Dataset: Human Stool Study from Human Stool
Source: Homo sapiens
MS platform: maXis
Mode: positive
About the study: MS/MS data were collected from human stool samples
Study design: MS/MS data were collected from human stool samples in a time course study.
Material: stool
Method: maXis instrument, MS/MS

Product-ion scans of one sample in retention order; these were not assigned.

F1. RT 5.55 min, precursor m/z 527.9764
**over 30%** 527.9758 526.3055 525.9686 177.1184
**10 to 30%** 133.0912 144.0825 166.0972
**up to 10%** 188.1104 221.1474 233.0785

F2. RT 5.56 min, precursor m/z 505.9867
**over 30%** 133.0916 102.0725 177.1188
**10 to 30%** 124.0861 146.0984 155.1046
**up to 10%** 134.0955 111.0777 131.0759 144.0829

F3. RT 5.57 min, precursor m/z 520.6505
**over 30%** 133.0910 177.1188 144.0820
**10 to 30%** 102.0729 166.0965 124.0858 188.1091 155.1056 174.0790
**up to 10%** 146.0997

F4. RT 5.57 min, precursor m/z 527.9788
**over 30%** 133.0915 527.9752 177.1185 144.0824 526.3031 525.9691
**10 to 30%** 166.0968 124.0856 102.0724 221.1466

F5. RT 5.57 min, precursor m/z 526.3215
**over 30%** 133.0916 177.1187 144.0817
**10 to 30%** 102.0723 124.0855 146.0987 393.2233 166.0960 221.1462 155.1043

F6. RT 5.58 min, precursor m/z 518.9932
**over 30%** 133.0910 177.1189 102.0722
**10 to 30%** 124.0858 146.0988 144.0820 221.1469 155.1053
**up to 10%** 178.1199 166.0957

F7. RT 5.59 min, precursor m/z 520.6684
**over 30%** 133.0921 102.0728 177.1186 124.0861
**10 to 30%** 146.0995 155.1051 144.0829
**up to 10%** 134.0956 166.0948 111.0779

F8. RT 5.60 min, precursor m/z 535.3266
**over 30%** 133.0918 177.1190 144.0831 166.0971
**10 to 30%** 188.1098 124.0865 102.0726 221.1467 137.0690 174.0795

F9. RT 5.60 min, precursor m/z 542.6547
**over 30%** 542.6528 133.0919 540.9822 177.1189 540.6483
**10 to 30%** 144.0826 166.0959 221.1462
**up to 10%** 188.1101 102.0730

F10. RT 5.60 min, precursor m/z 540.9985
**over 30%** 133.0921 177.1192 144.0829
**10 to 30%** 166.0963 221.1467 102.0725 188.1098 525.3049 124.0867 146.0997

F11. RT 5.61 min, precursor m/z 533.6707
**over 30%** 133.0916 177.1191 102.0723 144.0825
**10 to 30%** 124.0859 221.1459 146.1001 166.0959 155.1044
**up to 10%** 134.0955

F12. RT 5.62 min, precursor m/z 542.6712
**over 30%** 133.0921 177.1198 102.0728
**10 to 30%** 124.0866 144.0827 166.0962 221.1469 146.0997 540.9829 540.6487

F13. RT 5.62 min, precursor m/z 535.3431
**over 30%** 133.0920 177.1197 102.0728
**10 to 30%** 124.0864 155.1053 146.1001
**up to 10%** 221.1472 144.0830 131.0750 166.0966

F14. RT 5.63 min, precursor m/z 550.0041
**over 30%** 133.0916 177.1193 144.0829 166.0969
**10 to 30%** 221.1471 188.1108 102.0736 124.0864 174.0804 152.0647

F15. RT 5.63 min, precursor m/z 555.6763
**over 30%** 177.1191 133.0922 144.0829 166.0968 188.1089
**10 to 30%** 221.1468 124.0864 277.1069 210.1250 146.0999

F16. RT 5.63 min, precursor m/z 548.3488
**over 30%** 133.0921 177.1195 144.0833 166.0963
**10 to 30%** 102.0724 124.0857 221.1468 188.1103 146.0994 174.0803

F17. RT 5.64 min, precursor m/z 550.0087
**over 30%** 133.0914 177.1187 102.0724
**10 to 30%** 124.0860 144.0824 146.0987 155.1039 166.0957 221.1467
**up to 10%** 188.1097

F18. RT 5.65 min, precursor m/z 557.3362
**over 30%** 133.0909 177.1180 144.0820 102.0722
**10 to 30%** 124.0853 166.0956 555.6566 555.3241 146.0992 221.1455

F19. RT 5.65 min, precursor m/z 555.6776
**over 30%** 133.0911 177.1182 144.0818 102.0722
**10 to 30%** 124.0859 166.0965 146.0982 221.1462 155.1058 525.3054

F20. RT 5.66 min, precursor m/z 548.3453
**over 30%** 133.0912 177.1183 102.0722
**10 to 30%** 124.0860 146.0992 144.0829 155.1045
**up to 10%** 166.0953 221.1449 131.0757

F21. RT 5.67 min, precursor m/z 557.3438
**over 30%** 133.0909 177.1180 144.0817 102.0715
**10 to 30%** 124.0843 146.0985 221.1446 166.0951 555.6541 155.1044

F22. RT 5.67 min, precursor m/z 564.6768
**over 30%** 133.0909 177.1173 102.0716
**10 to 30%** 144.0819 166.0950 124.0855 146.0984 188.1088 155.1039
**up to 10%** 221.1463

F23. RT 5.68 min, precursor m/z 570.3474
**over 30%** 133.0902 177.1175 144.0816 166.0950
**10 to 30%** 102.0715 124.0847 221.1452 146.0989 188.1090 155.1029

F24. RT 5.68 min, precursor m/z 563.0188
**over 30%** 133.0908 177.1183 102.0717 124.0850
**10 to 30%** 146.0992 144.0820 155.1035
**up to 10%** 166.0950 221.1455 131.0732

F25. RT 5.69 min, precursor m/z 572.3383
**over 30%** 133.0906 177.1177 572.3362 144.0811
**10 to 30%** 166.0951 124.0854 102.0718 570.3278 221.1453 146.0995

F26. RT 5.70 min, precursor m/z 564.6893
**over 30%** 133.0903 177.1169 102.0711 124.0849
**10 to 30%** 146.0985 155.1040 144.0804 166.0933
**up to 10%** 221.1441 111.0763

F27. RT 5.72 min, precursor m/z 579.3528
**over 30%** 133.0876 177.1138 102.0693 124.0818
**10 to 30%** 146.0950 155.1005 144.0777
**up to 10%** 166.0912 221.1391 134.0901

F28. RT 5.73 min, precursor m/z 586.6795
**over 30%** 133.0874 177.1133 144.0779 124.0818 102.0696
**10 to 30%** 166.0912 146.0956 155.1015 221.1407 393.2104

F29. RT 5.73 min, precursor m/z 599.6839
**over 30%** 177.1136 133.0873 144.0783 166.0909 188.1042
**10 to 30%** 210.1171 221.1393 146.0948 102.0694 124.0812

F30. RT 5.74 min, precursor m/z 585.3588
**over 30%** 133.0874 177.1134 144.0776 102.0695 146.0957
**10 to 30%** 166.0915 124.0826 221.1392 188.1038 155.0994

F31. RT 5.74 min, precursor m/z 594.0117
**over 30%** 133.0874 177.1140 144.0778 300.1843 166.0914
**10 to 30%** 124.0816 102.0693 299.1761 146.0950 221.1387

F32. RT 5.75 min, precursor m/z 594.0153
**over 30%** 133.0853 177.1107 102.0676 124.0800
**10 to 30%** 300.1791 144.0761 146.0922 155.0973 299.1706 221.1366

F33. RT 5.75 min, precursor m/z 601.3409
**over 30%** 133.0853 177.1106 144.0755 166.0879
**10 to 30%** 124.0790 102.0671 146.0921 155.0975 221.1366 188.1006

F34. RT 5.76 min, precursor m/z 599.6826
**over 30%** 133.0854 177.1103 144.0753
**10 to 30%** 102.0680 124.0795 166.0885 221.1361 146.0925 155.0972 188.1005

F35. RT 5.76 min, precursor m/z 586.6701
**over 30%** 133.0853 177.1104 144.0757 102.0674
**10 to 30%** 166.0877 124.0801 221.1342 146.0932 188.1003 584.6478

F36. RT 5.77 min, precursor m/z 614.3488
**over 30%** 133.0853 144.0754 177.1100 166.0886
**10 to 30%** 188.1007 210.1130 221.1360 124.0792 102.0670 146.0939

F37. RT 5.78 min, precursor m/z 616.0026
**over 30%** 615.9945 133.0833 177.1079 144.0737 166.0858
**10 to 30%** 188.0991 124.0782 613.9898 614.3203 102.0665

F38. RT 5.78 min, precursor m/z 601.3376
**over 30%** 133.0832 177.1067 144.0735 102.0661 124.0783
**10 to 30%** 221.1329 166.0851 146.0892 134.0863 178.1085

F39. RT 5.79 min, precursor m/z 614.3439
**over 30%** 133.0829 177.1080 144.0735
**10 to 30%** 102.0661 124.0780 166.0855 221.1329 188.0990 155.0953 146.0906

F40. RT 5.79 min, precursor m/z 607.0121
**over 30%** 133.0833 177.1079 102.0657 124.0783
**10 to 30%** 146.0900 155.0949 144.0730 166.0873
**up to 10%** 221.1324 111.0710

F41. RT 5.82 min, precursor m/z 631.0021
**over 30%** 133.0815 177.1057 144.0721 630.9980 221.1306 166.0842
**10 to 30%** 102.0645 146.0882 188.0955 124.0765

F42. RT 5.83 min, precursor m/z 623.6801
**over 30%** 133.0800 102.0641 177.1038 621.9990 124.0747
**10 to 30%** 146.0875 155.0920 144.0694
**up to 10%** 166.0817 131.0646

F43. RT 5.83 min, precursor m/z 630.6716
**over 30%** 133.0800 177.1035 144.0703
**10 to 30%** 102.0632 166.0814 124.0747 146.0865 221.1301 155.0909 303.1554

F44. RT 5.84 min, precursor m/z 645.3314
**over 30%** 645.3271 133.0800 177.1032 144.0701 166.0824
**10 to 30%** 124.0748 643.3206 188.0935 221.1273 643.6507

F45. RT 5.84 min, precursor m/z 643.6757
**over 30%** 133.0800 177.1029 144.0703 166.0823
**10 to 30%** 188.0935 124.0757 155.0903 221.1258 102.0627 146.0876

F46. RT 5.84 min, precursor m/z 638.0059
**over 30%** 133.0799 177.1035 102.0637
**10 to 30%** 124.0754 155.0916 166.0820 146.0863 144.0704 178.1068 221.1272

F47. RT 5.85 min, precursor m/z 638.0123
**over 30%** 133.0781 177.1012 102.0622
**10 to 30%** 124.0734 155.0891 146.0848 131.0607 166.0792 144.0697 168.0962

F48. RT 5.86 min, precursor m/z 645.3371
**over 30%** 133.0782 177.1019 144.0683 166.0800
**10 to 30%** 102.0620 124.0738 188.0927 221.1220 155.0893 525.2519

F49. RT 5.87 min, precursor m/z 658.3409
**over 30%** 177.1007 133.0785 144.0689 166.0792 124.0737
**10 to 30%** 210.1026 188.0909 221.1244 102.0631 155.0902

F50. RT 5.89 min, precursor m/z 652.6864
**over 30%** 133.0786 177.1017 102.0625 124.0729
**10 to 30%** 146.0852 166.0793 155.0895 144.0682 221.1267 134.0818

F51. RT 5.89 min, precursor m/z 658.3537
**over 30%** 177.1010 133.0789 144.0682 146.0834 102.0617 124.0733
**10 to 30%** 221.1261 166.0802 188.0911 117.0825

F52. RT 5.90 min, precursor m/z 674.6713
**over 30%** 133.0790 674.6719 177.1014 144.0683 166.0795
**10 to 30%** 124.0735 146.0846 221.1254 102.0616 155.0851

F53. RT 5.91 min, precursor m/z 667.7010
**over 30%** 133.0793 177.1028 102.0635 124.0743
**10 to 30%** 146.0869 144.0686 155.0905 166.0821
**up to 10%** 175.0879 221.1278

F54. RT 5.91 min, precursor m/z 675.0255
**over 30%** 133.0792 144.0705 177.1030 124.0755
**10 to 30%** 166.0816 188.0927 102.0641 155.0902 221.1258 673.0056

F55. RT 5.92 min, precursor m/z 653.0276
**over 30%** 133.0792 177.1030 124.0744
**10 to 30%** 102.0638 155.0898 166.0807 188.0904 337.1258 137.0556 210.1074

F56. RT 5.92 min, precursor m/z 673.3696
**over 30%** 133.0796 177.1039 166.0814 144.0704
**10 to 30%** 124.0755 188.0940 146.0868 155.0908 102.0620 221.1289

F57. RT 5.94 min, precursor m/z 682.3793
**over 30%** 133.0797 177.1035 102.0635 124.0758
**10 to 30%** 221.1290 155.0914 144.0714 146.0870 166.0849 188.0951

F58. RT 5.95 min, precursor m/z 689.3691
**over 30%** 133.0803 177.1030 144.0692 124.0736 102.0646 146.0880 210.1051
**10 to 30%** 166.0815 188.0968 221.1270

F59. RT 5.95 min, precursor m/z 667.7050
**over 30%** 133.0807 102.0637 177.1035
**10 to 30%** 155.0930 166.0861 144.0682 221.1284 210.1105 665.3309 124.0748

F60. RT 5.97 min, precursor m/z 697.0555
**over 30%** 133.0807 102.0639 177.1045 124.0754 155.0929
**10 to 30%** 188.0947 144.0682 166.0823 175.0865 131.0625

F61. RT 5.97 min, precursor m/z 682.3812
**over 30%** 133.0803 177.1041 124.0744 146.0893 102.0628
**10 to 30%** 155.0925 134.0812 168.1053 144.0738 120.0733

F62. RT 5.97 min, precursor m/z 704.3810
**over 30%** 133.0812 144.0708 177.1054 102.0635 124.0759 232.1185 221.1278 188.0961 166.0836 146.0883

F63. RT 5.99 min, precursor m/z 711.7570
**over 30%** 133.0861 177.1120 102.0687 124.0812
**10 to 30%** 146.0951 168.1059 166.0883 155.0984 144.0761 199.1222

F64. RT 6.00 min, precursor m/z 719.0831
**over 30%** 133.0879 177.1108 102.0681
**10 to 30%** 221.1378 146.0937 144.0777 166.0884 188.1049 330.7751 124.0805

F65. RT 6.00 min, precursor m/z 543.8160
**over 30%** 133.0853 177.1122 146.0943 124.0803
**10 to 30%** 102.0695 144.0806 166.0883 155.1010 299.1748 139.0506

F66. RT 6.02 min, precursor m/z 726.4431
**over 30%** 133.0856 177.1116 166.0927 124.0844 175.0980
**10 to 30%** 146.0965 102.0687 144.0786 180.0992 221.1400

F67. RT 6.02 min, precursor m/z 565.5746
**over 30%** 133.0869 177.1146 166.0905 144.0779
**10 to 30%** 146.0960 102.0692 138.0338 147.0388 221.1404 393.2118

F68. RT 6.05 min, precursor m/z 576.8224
**over 30%** 133.0843 177.1093 166.0868 144.0742 221.1336 102.0660 210.1121 124.0781 146.0902
**10 to 30%** 137.0626

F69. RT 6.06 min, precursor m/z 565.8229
**over 30%** 133.0838 102.0669 124.0788 177.1090
**10 to 30%** 146.0912 144.0737 188.0989 155.0975
**up to 10%** 221.1356 199.1246

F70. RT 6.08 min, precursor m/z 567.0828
**over 30%** 133.0852 177.1072
**10 to 30%** 146.0927 102.0676 233.0629 564.3386 124.0791 131.0692 188.1017 190.1182

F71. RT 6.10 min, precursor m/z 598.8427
**over 30%** 177.1103 133.0853 144.0746 166.0877 102.0669 146.0926 124.0798 221.1349
**10 to 30%** 155.0970 131.0582

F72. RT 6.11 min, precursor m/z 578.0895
**over 30%** 133.0836 102.0667 124.0794 422.2352 177.1100 175.0942 166.0829 146.0876 155.0947
**10 to 30%** 547.3215

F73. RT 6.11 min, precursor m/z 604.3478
**over 30%** 133.0841 177.1098 102.0667 144.0749 124.0784 146.0905 166.0886
**10 to 30%** 188.0991 190.1175 437.2275

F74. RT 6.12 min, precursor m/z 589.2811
**over 30%** 466.2145 464.1997 465.2055 299.1281
**10 to 30%** 133.0807 467.2166 589.2776 406.1961 348.1942 346.1792

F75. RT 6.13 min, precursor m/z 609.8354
**over 30%** 180.0947 133.0820 177.1058 124.0751 102.0641
**10 to 30%** 144.0714 188.0966 146.0884 155.0921 168.0968

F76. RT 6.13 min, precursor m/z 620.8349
**over 30%** 133.0818 177.1047 144.0718
**10 to 30%** 124.0760 166.0829 539.9901 188.0962 102.0650 331.1595 146.0877

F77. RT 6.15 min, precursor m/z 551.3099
**over 30%** 426.2374 301.1637 551.3107 300.1548
**10 to 30%** 427.2387 299.1490 302.1659
**up to 10%** 549.2940 425.2278 428.2395

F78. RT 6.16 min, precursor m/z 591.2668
**over 30%** 466.1913 299.1104 464.1778 467.1969 591.2657
**10 to 30%** 465.1815 144.0657 297.0935 406.1803 589.2501

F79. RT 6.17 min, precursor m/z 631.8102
**over 30%** 133.0747 177.0958 144.0648 124.0701 166.0746
**10 to 30%** 146.0799 168.0901 102.0599 188.0856 155.0845

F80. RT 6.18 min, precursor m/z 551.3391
**over 30%** 426.2599 300.1724 551.3391 301.1790 427.2605
**10 to 30%** 299.1638 302.1796 549.3265
**up to 10%** 303.1586 425.2484

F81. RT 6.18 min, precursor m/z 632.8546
**over 30%** 133.0815 177.1061 124.0777 102.0651
**10 to 30%** 146.0878 188.0958 144.0708 155.0947
**up to 10%** 142.0882 134.0864

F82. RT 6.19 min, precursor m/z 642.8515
**over 30%** 133.0816 177.1054 144.0711 102.0644 146.0879 124.0779 166.0845
**10 to 30%** 155.0941 188.0959 221.1306

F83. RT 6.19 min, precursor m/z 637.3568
**over 30%** 133.0817 177.1063 102.0644 124.0767 146.0899
**10 to 30%** 221.1306 188.0980 144.0722 168.0989 131.0669

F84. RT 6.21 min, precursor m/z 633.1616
**over 30%** 133.0925 102.0739 177.1205 124.0873
**10 to 30%** 175.1070 144.0841 146.1011 155.1078 113.0646 613.3646

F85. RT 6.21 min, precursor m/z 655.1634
**over 30%** 133.0929 177.1196 124.0870 146.1013
**10 to 30%** 102.0730 155.1051 144.0836 168.1141 221.1470 131.0765

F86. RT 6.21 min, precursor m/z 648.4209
**over 30%** 133.0931 177.1212 102.0738 144.0852 146.1004 221.1489
**10 to 30%** 166.0987 134.0952 188.1120 124.0874

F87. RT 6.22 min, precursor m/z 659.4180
**over 30%** 133.0927 177.1207 144.0849 102.0734
**10 to 30%** 124.0862 146.1008 155.1067 166.0976 188.1109 134.0959

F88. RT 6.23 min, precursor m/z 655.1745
**over 30%** 133.0922 102.0737 177.1197 124.0863
**10 to 30%** 144.0844 146.0999 155.1067 115.0818 168.1141
**up to 10%** 481.2808

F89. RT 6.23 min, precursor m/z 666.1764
**over 30%** 133.0927 177.1205 102.0736 124.0866
**10 to 30%** 146.1008 144.0841 166.0974 188.1132 155.1068 221.1470

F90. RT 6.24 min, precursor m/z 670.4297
**over 30%** 133.0925 177.1209 144.0847 124.0866 146.1023
**10 to 30%** 102.0735 166.0975 221.1483 177.0642 155.1066

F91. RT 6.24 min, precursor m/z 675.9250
**over 30%** 133.0926 177.1202 144.0836 102.0728 124.0872
**10 to 30%** 146.1006 166.0969 155.1078 221.1492 232.1395

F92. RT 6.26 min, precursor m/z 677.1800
**over 30%** 133.0910 177.1187 102.0726 146.0992 124.0857
**10 to 30%** 155.1056 221.1456 144.0830 131.0735 166.0961

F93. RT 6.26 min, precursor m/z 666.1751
**over 30%** 133.0913 177.1178 102.0719 124.0859 146.0989
**10 to 30%** 155.1029 177.0614 221.1480 188.1104 175.1015

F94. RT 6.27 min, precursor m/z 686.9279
**over 30%** 133.0915 177.1184 102.0727 124.0863
**10 to 30%** 146.0992 166.0955 155.1035 144.0815 221.1465 188.1083

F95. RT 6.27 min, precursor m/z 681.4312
**over 30%** 133.0905 177.1183 124.0856 144.0820 102.0735
**10 to 30%** 146.1010 166.0966 188.1125 155.1037 221.1451

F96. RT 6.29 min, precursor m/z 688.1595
**over 30%** 133.0855 177.1099 102.0677 124.0809
**10 to 30%** 146.0931 166.0886 221.1366 155.0983 168.1063 134.0892

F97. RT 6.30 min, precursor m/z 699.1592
**over 30%** 133.0856 177.1107 124.0802 102.0683
**10 to 30%** 155.0981 146.0929 144.0779 166.0889 221.1369
**up to 10%** 188.1009

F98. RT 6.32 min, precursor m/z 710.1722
**over 30%** 133.0862 177.1106 124.0807 102.0681 146.0934
**10 to 30%** 155.0977 221.1383 144.0774 166.0882 168.1051

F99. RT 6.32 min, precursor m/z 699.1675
**over 30%** 133.0860 177.1101 102.0676 124.0807 146.0928
**10 to 30%** 155.0961 144.0785 131.0706 178.1148 168.1073

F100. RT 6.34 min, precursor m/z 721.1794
**over 30%** 133.0856 177.1107 102.0679 124.0807 146.0936
**10 to 30%** 155.0983 166.0904 144.0747 188.1024 117.0906

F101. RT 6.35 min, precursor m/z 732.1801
**over 30%** 133.0857 177.1107 124.0805 102.0679
**10 to 30%** 146.0932 144.0767 166.0888 155.0984 221.1362 188.1028

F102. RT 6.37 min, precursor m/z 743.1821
**over 30%** 133.0843 177.1088 102.0669 124.0788 146.0919
**10 to 30%** 155.0960 166.0873 144.0744 221.1337 134.0877

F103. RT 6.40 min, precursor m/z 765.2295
**over 30%** 133.0906 177.1175 102.0716 124.0848 146.0983
**10 to 30%** 155.1036 166.0944 221.1461 144.0818 188.1095

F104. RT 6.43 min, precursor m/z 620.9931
**over 30%** 133.0905 102.0717 177.1181 124.0852 146.0987
**10 to 30%** 144.0813 155.1038 221.1452 166.0943
**up to 10%** 168.1114

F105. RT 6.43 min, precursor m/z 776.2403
**over 30%** 133.0907 177.1172 102.0715 124.0842
**10 to 30%** 146.0994 155.1035 166.0942 221.1451 144.0817 232.1361

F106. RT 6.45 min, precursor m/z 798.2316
**over 30%** 133.0870 177.1127 102.0693 124.0817 146.0940
**10 to 30%** 155.0990 221.1384 166.0904 168.1092 144.0784

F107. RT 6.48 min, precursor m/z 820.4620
**over 30%** 133.0820 177.1056 124.0768 146.0888 102.0647
**10 to 30%** 221.1293 144.0713 155.0928 166.0849 199.1160

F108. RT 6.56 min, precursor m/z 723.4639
**over 30%** 133.0916 177.1192 124.0858 102.0725 144.0826 146.1001
**10 to 30%** 166.0964 221.1462 155.1055 188.1105

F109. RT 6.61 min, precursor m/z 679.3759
**over 30%** 133.0794 177.1043 166.0802 124.0739 102.0639 146.0856 188.0943 210.1037 155.0903
**10 to 30%** 144.0696

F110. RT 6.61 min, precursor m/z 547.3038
**over 30%** 133.0796 102.0635 124.0749 177.1036 146.0863
**10 to 30%** 155.0915 144.0706 221.1270
**up to 10%** 168.0978 166.0813

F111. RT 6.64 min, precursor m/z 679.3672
**over 30%** 133.0776 144.0682 166.0791 177.1012 188.0911 124.0723 146.0840 102.0633
**10 to 30%** 232.1139 221.1244

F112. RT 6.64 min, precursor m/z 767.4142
**over 30%** 133.0777 177.1001 124.0733 102.0625 144.0682
**10 to 30%** 146.0852 166.0789 168.0959 188.0915 155.0886

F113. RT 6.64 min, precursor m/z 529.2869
**over 30%** 133.0780 102.0622 177.1023 124.0730
**10 to 30%** 146.0848 155.0900 174.0596 284.1259 137.0538 221.1213

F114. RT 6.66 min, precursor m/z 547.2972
**over 30%** 133.0780 177.1018 102.0624 124.0725 146.0838
**10 to 30%** 144.0671 168.0957 221.1227 166.0798 196.0731

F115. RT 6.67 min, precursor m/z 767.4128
**over 30%** 133.0777 177.0995 124.0728 144.0681 102.0620 146.0849 166.0789 221.1263 188.0900 210.1015

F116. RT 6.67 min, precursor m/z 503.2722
**over 30%** 133.0777 124.0729 177.1010 102.0624
**10 to 30%** 218.0832 146.0866 437.2082 144.0676 207.0395 174.0611

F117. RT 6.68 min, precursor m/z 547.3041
**over 30%** 133.0798 177.1034 102.0638 124.0754
**10 to 30%** 174.0649 144.0695 240.0970 146.0865 152.0512 166.0804

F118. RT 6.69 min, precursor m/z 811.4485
**over 30%** 133.0803 177.1035 144.0690 124.0744 146.0860 102.0632 166.0829 188.0947
**10 to 30%** 221.1262 168.0993
